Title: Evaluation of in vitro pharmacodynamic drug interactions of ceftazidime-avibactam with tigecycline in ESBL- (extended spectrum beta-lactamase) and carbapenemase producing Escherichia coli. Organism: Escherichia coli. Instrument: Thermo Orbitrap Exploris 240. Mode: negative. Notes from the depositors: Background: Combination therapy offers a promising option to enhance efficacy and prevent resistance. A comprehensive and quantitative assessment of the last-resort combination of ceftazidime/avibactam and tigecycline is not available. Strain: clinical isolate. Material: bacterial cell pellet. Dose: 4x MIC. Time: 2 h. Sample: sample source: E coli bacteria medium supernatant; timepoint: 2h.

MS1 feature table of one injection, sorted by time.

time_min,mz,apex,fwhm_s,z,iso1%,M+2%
1.90,157.0872,5.5e5,6,-,-,-
1.90,145.0521,4.2e5,4,-,-,-
1.90,132.0568,4.1e5,4,-,-,-
1.90,107.0364,3.9e5,4,-,-,-
1.90,120.0568,2.6e5,4,-,-,-
1.90,130.0412,2.3e5,4,-,-,-
1.90,157.0521,2.2e5,3,-,-,-
1.90,214.1450,2.0e5,7,1,13,-
1.90,171.0678,2.0e5,3,-,-,-
1.90,118.0412,2.0e5,4,-,-,-
1.90,163.0627,1.8e5,3,-,-,-
1.90,150.0674,1.7e5,2,-,-,-
1.90,131.0365,1.7e5,3,-,-,-
1.90,136.0518,1.5e5,5,-,-,-
1.90,159.0678,1.5e5,3,-,-,-
1.90,148.0518,1.5e5,3,-,-,-
1.90,123.0565,1.5e5,3,-,-,-
1.90,147.0678,1.4e5,5,-,-,-
1.90,65.9986,1.4e5,4,-,-,-
1.90,105.0459,1.4e5,4,-,-,-
1.90,121.0521,1.4e5,4,-,-,-
1.90,134.0725,1.4e5,4,-,-,-
1.90,122.0361,1.1e5,3,-,-,-
1.90,198.0787,1.1e5,6,-,-,-
1.90,242.2208,7.8e4,70,-,-,-
1.90,90.0098,7.2e4,6,-,-,-
1.90,388.1885,5.9e4,7,-,-,-
1.90,161.0835,5.7e4,4,-,-,-
1.92,225.1862,8.3e4,59,-,-,-
1.92,197.1549,7.3e4,58,-,-,-
1.93,61.0182,2.2e6,3,-,-,-
1.93,268.2364,1.7e5,275,-,-,-
1.94,61.9884,2.0e6,3,-,-,-
1.94,378.2172,2.3e5,8,1,20,-
1.94,228.2051,1.3e5,60,-,-,-
1.94,311.2958,7.2e4,42,-,-,-
1.95,405.2361,1.6e5,10,1,23,-
1.95,164.0355,7.7e4,5,-,-,-
1.95,125.0609,7.0e4,6,-,-,-
1.96,342.2402,7.2e5,8,1,16,-
1.96,770.4944,5.8e4,40,-,-,-
1.97,380.2142,7.5e4,8,-,-,-
1.99,171.0679,2.6e5,4,-,-,-
1.99,157.0522,1.5e5,5,-,-,-
1.99,186.0788,1.5e5,6,-,-,-
1.99,235.1216,1.3e5,72,-,-,-
1.99,213.0896,1.2e5,4,-,-,-
1.99,225.0896,9.6e4,6,-,-,-
1.99,189.0784,8.7e4,4,-,-,-
1.99,173.0836,8.5e4,5,-,-,-
1.99,212.0943,6.4e4,6,-,-,-
1.99,210.0787,6.2e4,6,-,-,-
2.00,61.0181,2.3e6,6,-,-,-
2.00,185.1185,2.5e5,9,1,14,-
2.00,147.0123,9.6e4,7,-,-,-
2.00,353.2168,7.2e4,57,-,-,-
2.01,99.0089,1.0e5,7,-,-,-
2.01,180.0370,5.9e4,6,-,-,-
2.02,253.2174,2.2e6,245,1,17,3
2.02,132.8680,7.0e5,39,-,-,-
2.02,171.8320,2.0e5,10,-,-,-
2.02,257.1508,8.4e4,8,-,-,-
2.02,699.4784,7.1e4,55,-,-,-
2.03,61.9884,2.1e6,5,-,-,-
2.03,281.2487,1.7e6,327,-,-,-
2.03,136.8634,1.8e5,8,-,-,-
2.03,641.0903,7.2e4,295,-,-,-
2.03,338.1613,6.4e4,7,-,-,-
2.03,352.1190,6.2e4,5,-,-,-
2.04,289.1230,1.4e5,5,-,-,-
2.04,257.2401,7.8e4,73,-,-,-
2.05,61.0182,2.2e6,4,-,-,-
2.07,227.0927,7.3e4,10,-,-,-
2.08,135.0454,7.4e4,6,-,-,-
2.09,65.0146,6.8e5,11,-,-,-
2.09,109.0409,4.0e5,2,-,-,-
2.09,145.0522,2.3e5,2,-,-,-
2.09,107.0365,2.2e5,2,-,-,-
2.09,107.0445,1.7e5,2,-,-,-
2.09,132.0569,1.6e5,5,-,-,-
2.09,277.1559,1.4e5,7,-,-,-
2.09,120.0569,1.3e5,5,-,-,-
2.09,130.0412,1.2e5,2,-,-,-
2.09,147.0678,9.8e4,2,-,-,-
2.09,148.0518,9.0e4,4,-,-,-
2.09,65.9986,8.3e4,5,-,-,-
2.09,136.0518,8.0e4,4,-,-,-
2.09,131.0365,7.7e4,4,-,-,-
2.09,150.0675,7.5e4,11,-,-,-
2.09,105.0459,7.5e4,4,-,-,-
2.09,123.0566,7.2e4,7,-,-,-
2.10,267.2330,9.7e5,277,-,-,-
2.11,61.9884,2.3e6,7,-,-,-
2.11,134.8948,4.9e5,7,-,-,-
2.11,148.0631,5.8e4,7,-,-,-
2.12,143.0715,5.5e5,9,-,-,-
2.12,131.0715,4.3e5,14,-,-,-
2.12,171.0680,2.2e5,4,-,-,-
2.12,186.0788,1.7e5,4,-,-,-
2.12,159.0679,1.2e5,4,-,-,-
2.12,163.0628,1.2e5,4,-,-,-
2.12,213.0896,1.1e5,2,-,-,-
2.12,198.0788,1.1e5,3,-,-,-
2.12,225.0896,9.6e4,3,-,-,-
2.12,680.9725,8.7e4,6,-,-,-
2.12,175.0628,7.9e4,11,-,-,-
2.12,200.0945,7.9e4,2,-,-,-
2.12,212.0944,7.8e4,2,-,-,-
2.12,183.0679,7.6e4,3,-,-,-
2.12,161.0835,6.6e4,11,-,-,-
2.13,121.0521,1.0e5,5,-,-,-
2.13,325.3115,5.8e4,62,-,-,-
2.16,390.1809,5.8e5,7,1,19,31
2.16,338.1977,7.0e4,67,-,-,-
2.16,211.0977,6.6e4,8,-,-,-
2.17,417.1998,6.3e5,6,1,18,-
2.17,354.2040,6.0e5,7,1,18,-
2.17,185.0820,1.6e5,12,-,-,-
2.17,299.1866,6.1e4,8,-,-,-
2.18,73.0296,1.3e6,13,-,-,-
2.18,124.9916,1.3e5,4,-,-,-
2.18,673.9645,1.3e5,92,-,-,-
2.18,343.1767,6.4e4,10,-,-,-
2.20,131.0715,5.8e5,4,-,-,-
2.21,61.0181,2.2e6,12,-,-,-
2.21,165.0229,1.7e5,6,-,-,-
2.23,171.8320,1.8e5,11,-,-,-
2.23,151.0402,6.6e4,8,-,-,-
2.24,263.1403,1.3e5,7,1,20,-
2.25,65.0146,7.7e5,12,-,-,-
2.25,109.0409,6.0e5,5,-,-,-
2.25,91.0303,4.1e5,5,-,-,-
2.25,145.0522,3.8e5,2,-,-,-
2.25,132.0569,3.2e5,5,-,-,-
2.25,107.0446,3.2e5,3,-,-,-
2.25,120.0569,2.4e5,5,-,-,-
2.25,157.0522,2.2e5,5,-,-,-
2.25,92.0255,2.2e5,5,-,-,-
2.25,130.0412,2.1e5,5,-,-,-
2.25,133.0521,1.9e5,5,-,-,-
2.25,131.0365,1.8e5,4,-,-,-
2.25,159.0680,1.7e5,5,-,-,-
2.25,118.0412,1.6e5,6,-,-,-
2.25,186.0788,1.6e5,2,-,-,-
2.25,65.9986,1.5e5,6,-,-,-
2.25,110.0361,1.5e5,5,-,-,-
2.25,148.0518,1.3e5,6,-,-,-
2.25,123.0565,1.2e5,6,-,-,-
2.25,105.0459,1.2e5,5,-,-,-
2.25,150.0675,1.1e5,6,-,-,-
2.25,144.0569,9.7e4,6,-,-,-
2.25,198.0787,8.8e4,7,-,-,-
2.25,175.0627,8.1e4,7,-,-,-
2.25,213.0896,8.1e4,8,-,-,-
2.25,172.0630,7.3e4,7,-,-,-
2.25,149.0471,7.0e4,5,-,-,-
2.25,146.0725,6.5e4,6,-,-,-
2.26,126.9531,7.5e4,4,-,-,-
2.27,115.0402,2.8e5,7,-,-,-
2.28,107.0364,3.2e5,6,-,-,-
2.28,121.0521,1.2e5,6,-,-,-
2.28,189.1134,1.1e5,7,-,-,-
2.28,81.0459,5.9e4,3,-,-,-
2.28,135.0454,5.9e4,3,-,-,-
2.29,171.0679,1.9e5,6,-,-,-
2.29,163.0628,1.3e5,5,-,-,-
2.29,210.0787,6.3e4,7,-,-,-
2.29,161.0835,6.0e4,6,-,-,-
2.29,225.0896,6.0e4,7,-,-,-
2.29,200.0944,5.6e4,7,-,-,-
2.30,61.0181,2.2e6,8,-,-,-
2.31,165.0559,2.0e6,8,1,10,-
2.31,147.0453,1.2e5,14,-,-,-
2.32,134.8948,5.2e5,11,-,-,-
2.32,231.9458,2.7e5,7,-,-,-
2.32,171.8320,1.7e5,11,-,-,-
2.32,279.2331,6.0e4,91,-,-,-
2.32,172.0212,5.8e4,4,-,-,-
2.33,233.9437,1.3e5,7,-,-,-
2.33,170.0241,1.0e5,6,-,-,-
2.34,197.0430,1.9e5,7,-,-,-
2.34,244.1749,1.0e5,9,-,-,-
2.34,233.1046,8.5e4,7,-,-,-
2.34,411.1083,8.4e4,7,-,-,-
2.34,135.0444,8.3e4,5,-,-,-
2.34,713.4945,8.0e4,57,2,90,-
2.36,141.0171,1.3e6,42,-,-,-
2.37,136.8634,1.7e5,17,-,-,-
2.38,257.1508,1.1e5,7,-,-,-
2.38,375.1316,6.8e4,7,-,-,-
2.38,334.1776,6.5e4,8,-,-,-
2.39,243.1715,7.4e5,9,-,-,-
2.39,132.0749,1.4e5,16,-,-,-
2.40,83.0251,1.5e6,4,1,2,-
2.40,65.0146,1.1e6,3,-,-,-
2.40,109.0408,7.7e5,2,-,-,-
2.40,91.0302,5.9e5,2,-,-,-
2.40,132.0569,4.8e5,2,-,-,-
2.40,145.0521,4.7e5,2,-,-,-
2.40,107.0445,4.5e5,2,-,-,-
2.40,107.0364,4.5e5,2,-,-,-
2.40,124.0518,3.9e5,2,-,-,-
2.40,130.0412,3.4e5,2,-,-,-
2.40,120.0569,2.8e5,2,-,-,-
2.40,92.0255,2.7e5,2,-,-,-
2.40,157.0522,2.7e5,2,-,-,-
2.40,133.0521,2.6e5,2,-,-,-
2.40,131.0365,2.6e5,2,-,-,-
2.40,408.1371,2.4e5,7,1,19,34
2.40,118.0412,2.4e5,2,-,-,-
2.40,159.0679,2.4e5,3,-,-,-
2.40,171.0679,2.2e5,2,-,-,-
2.40,186.0787,2.1e5,2,-,-,-
2.40,105.0459,2.0e5,2,-,-,-
2.40,82.0299,1.9e5,2,-,-,-
2.40,147.0678,1.9e5,2,-,-,-
2.40,148.0518,1.9e5,2,-,-,-
2.40,144.0569,1.7e5,3,-,-,-
2.40,123.0565,1.6e5,2,-,-,-
2.40,163.0627,1.6e5,2,-,-,-
2.40,150.0674,1.5e5,2,-,-,-
2.40,136.0517,1.5e5,2,-,-,-
2.40,65.9986,1.5e5,3,-,-,-
2.40,122.0361,1.4e5,3,-,-,-
2.40,121.0521,1.4e5,2,-,-,-
2.40,96.0568,1.2e5,3,-,-,-
2.40,134.0362,1.2e5,2,-,-,-
2.40,97.0408,1.2e5,2,-,-,-
2.40,198.0786,1.2e5,3,-,-,-
2.40,110.0361,1.2e5,2,-,-,-
2.40,138.0674,1.1e5,3,-,-,-
2.40,134.0725,1.1e5,3,-,-,-
2.40,95.0252,1.1e5,3,-,-,-
2.40,173.0832,1.0e5,2,-,-,-
2.40,81.0459,9.4e4,5,-,-,-
2.40,205.0732,9.3e4,3,-,-,-
2.40,107.0252,9.0e4,3,-,-,-
2.40,146.0725,8.8e4,3,-,-,-
2.40,116.0255,8.7e4,2,-,-,-
2.40,67.0302,8.7e4,4,-,-,-
2.40,107.0382,7.8e4,2,-,-,-
2.40,162.0675,7.8e4,5,-,-,-
2.40,189.0783,7.6e4,3,-,-,-
2.40,161.0834,6.9e4,7,-,-,-
2.40,177.0783,6.8e4,8,-,-,-
2.40,108.0568,5.8e4,4,-,-,-
2.41,372.1604,2.9e5,8,1,18,-
2.41,435.1559,2.3e5,7,1,20,-
2.41,337.1329,6.2e4,15,-,-,-
2.42,131.0715,2.0e6,17,-,-,-
2.42,327.1079,5.8e4,6,-,-,-
2.43,132.8680,6.3e5,6,-,-,-
2.43,303.0635,5.7e4,7,-,-,-
2.44,266.0896,1.5e6,6,1,10,-
2.44,329.0854,8.8e5,7,1,11,-
2.44,179.0382,1.3e5,4,-,-,-
2.44,541.1721,9.3e4,5,-,-,-
2.44,225.0896,8.5e4,4,-,-,-
2.44,693.9804,7.5e4,21,-,-,-
2.45,312.0952,8.1e5,7,1,13,-
2.45,309.1707,4.0e5,10,1,18,-
2.45,398.1687,2.1e5,7,1,21,-
2.46,145.0521,2.0e5,2,-,-,-
2.46,66.0098,1.2e5,5,-,-,-
2.46,163.9084,1.1e5,2,-,-,-
2.46,680.4707,9.5e4,77,-,-,-
2.46,194.0685,7.3e4,6,-,-,-
2.47,131.0363,1.0e5,4,-,-,-
2.48,141.0171,1.2e6,5,-,-,-
2.48,82.9542,1.1e5,4,-,-,-
2.50,194.8558,5.7e4,19,-,-,-
2.53,145.0522,3.2e5,4,-,-,-
2.53,132.0569,2.9e5,3,-,-,-
2.53,107.0445,2.5e5,3,-,-,-
2.53,130.0413,2.0e5,3,-,-,-
2.53,159.0679,1.5e5,3,-,-,-
2.53,131.0365,1.4e5,4,-,-,-
2.53,150.0675,1.1e5,3,-,-,-
2.53,173.0827,5.7e4,4,-,-,-
2.54,410.1495,2.4e5,7,1,19,28
2.55,61.0181,2.2e6,11,-,-,-
2.55,374.1728,3.3e5,8,1,22,-
2.55,325.2023,5.8e4,13,-,-,-
2.56,171.8320,2.1e5,16,-,-,-
2.56,437.1684,1.8e5,9,1,24,-
2.57,167.8369,6.5e5,17,-,-,-
2.57,169.8339,5.4e5,50,-,-,-
2.57,241.0307,5.9e4,42,-,-,-
2.58,133.9919,2.9e5,6,-,-,-
2.58,700.9881,2.1e5,122,-,-,-
2.58,173.8293,8.6e4,17,-,-,-
2.61,159.1029,1.4e5,10,-,-,-
2.61,264.0297,1.1e5,6,-,-,-
2.61,439.2930,8.3e4,11,1,23,-
2.63,61.0182,2.1e6,4,-,-,-
2.63,157.1236,8.1e5,9,-,-,-
2.63,180.9238,6.3e4,25,-,-,-
2.64,107.0364,2.1e5,3,-,-,-
2.64,145.0522,1.9e5,3,-,-,-
2.65,73.0296,1.1e6,18,-,-,-
2.65,263.1402,1.4e5,7,1,17,-
2.66,185.0821,3.0e5,12,1,10,-
2.66,136.8634,1.7e5,11,-,-,-
2.67,141.0171,1.3e6,26,-,-,-
2.67,135.0453,7.0e4,8,-,-,-
2.69,107.0364,2.5e5,2,-,-,-
2.69,145.0521,1.9e5,4,-,-,-
2.69,107.0445,1.8e5,6,-,-,-
2.69,202.1086,9.6e4,10,-,-,-
2.69,105.0459,7.7e4,4,-,-,-
2.69,122.0361,7.2e4,3,-,-,-
2.69,91.0554,6.9e4,8,-,-,-
2.69,94.9951,5.6e4,6,-,-,-
2.72,61.0181,2.2e6,8,-,-,-
2.72,106.0412,1.9e6,2,-,-,-
2.72,179.0383,1.4e5,45,-,-,-
2.73,261.1280,1.3e5,7,-,-,-
2.75,157.1236,7.2e5,6,-,-,-
2.76,106.0411,1.2e6,2,1,10,-
2.76,227.0927,8.1e4,12,-,-,-
2.79,159.0679,8.8e4,9,-,-,-
2.79,365.0997,8.8e4,5,-,-,-
2.79,232.9298,7.3e4,10,-,-,-
2.79,303.0836,6.3e4,6,-,-,-
2.80,61.0181,2.2e6,16,-,-,-
2.80,293.0519,2.6e5,5,1,12,-
2.80,171.0081,2.2e5,8,-,-,-
2.80,379.1015,1.8e5,4,1,17,-
2.80,217.0345,1.6e5,6,-,-,-
2.80,309.0259,1.5e5,5,-,-,-
2.80,136.0284,1.5e5,7,-,-,-
2.81,220.0090,1.1e5,6,-,-,-
2.81,234.9566,7.9e4,6,-,-,-
2.82,73.0296,1.1e6,11,-,-,-
2.82,173.0051,8.8e4,7,-,-,-
2.82,255.2272,7.6e4,11,-,-,-
2.82,192.9900,5.9e4,6,-,-,-
2.83,327.0908,1.8e5,7,1,15,-
2.83,203.0327,9.7e4,7,-,-,-
2.83,135.0349,7.1e4,4,-,-,-
2.83,61.0205,6.9e4,2,-,-,-
2.84,134.8948,4.2e5,6,-,-,-
2.84,350.1857,1.1e5,9,-,-,-
2.85,157.1236,6.4e5,3,-,-,-
2.86,106.0412,2.2e6,3,1,5,-
2.86,314.2088,3.1e5,8,-,-,-
2.86,377.2048,1.1e5,9,-,-,-
2.86,136.0518,5.8e4,3,-,-,-
2.89,171.8318,1.5e5,2,-,-,-
2.89,120.0569,1.3e5,7,-,-,-
2.89,157.0522,1.1e5,5,-,-,-
2.89,134.0726,6.1e4,9,-,-,-
2.92,134.8948,3.8e5,2,-,-,-
2.92,115.0038,8.2e4,10,-,-,-
2.93,61.0181,2.1e6,4,-,-,-
2.93,136.8634,1.3e5,12,-,-,-
2.93,173.8293,7.2e4,49,-,-,-
2.94,167.8369,5.7e5,5,-,-,-
2.94,169.8338,5.2e5,48,-,-,-
2.94,101.0245,1.5e5,10,-,-,-
2.95,73.0296,1.0e6,3,-,-,-
2.95,110.9759,2.1e5,6,-,-,-
2.96,105.0380,1.4e5,9,-,-,-
2.99,125.0246,1.6e5,8,-,-,-
2.99,136.8633,1.4e5,3,-,-,-
2.99,145.0506,7.6e4,9,-,-,-
3.01,172.0981,6.0e5,8,1,9,-
3.01,170.8334,7.8e4,21,-,-,-
3.02,61.0183,2.1e6,3,-,-,-
3.03,83.0251,1.6e6,4,-,-,-
3.03,109.0408,6.8e5,3,-,-,-
3.03,145.0522,4.7e5,4,-,-,-
3.03,91.0302,4.5e5,3,-,-,-
3.03,107.0364,4.2e5,3,-,-,-
3.03,124.0518,4.0e5,3,-,-,-
3.03,107.0445,3.7e5,3,-,-,-
3.03,132.0569,3.5e5,3,-,-,-
3.03,130.0412,2.6e5,3,-,-,-
3.03,92.0255,2.4e5,3,-,-,-
3.03,120.0569,2.3e5,3,-,-,-
3.03,133.0521,2.3e5,5,-,-,-
3.03,118.0412,2.2e5,3,-,-,-
3.03,131.0365,2.1e5,5,-,-,-
3.03,171.0679,2.0e5,4,-,-,-
3.03,157.0522,2.0e5,3,-,-,-
3.03,159.0679,1.9e5,3,-,-,-
3.03,105.0460,1.9e5,4,-,-,-
3.03,186.0787,1.8e5,4,-,-,-
3.03,148.0518,1.8e5,4,-,-,-
3.03,65.9986,1.7e5,3,-,-,-
3.03,163.0628,1.6e5,4,-,-,-
3.03,82.0299,1.6e5,3,-,-,-
3.03,147.0678,1.6e5,4,-,-,-
3.03,123.0565,1.6e5,3,-,-,-
3.03,134.0362,1.5e5,5,-,-,-
3.03,136.0518,1.5e5,3,-,-,-
3.03,150.0675,1.4e5,5,-,-,-
3.03,134.0725,1.3e5,4,-,-,-
3.03,122.0361,1.3e5,3,-,-,-
3.03,110.0361,1.3e5,3,-,-,-
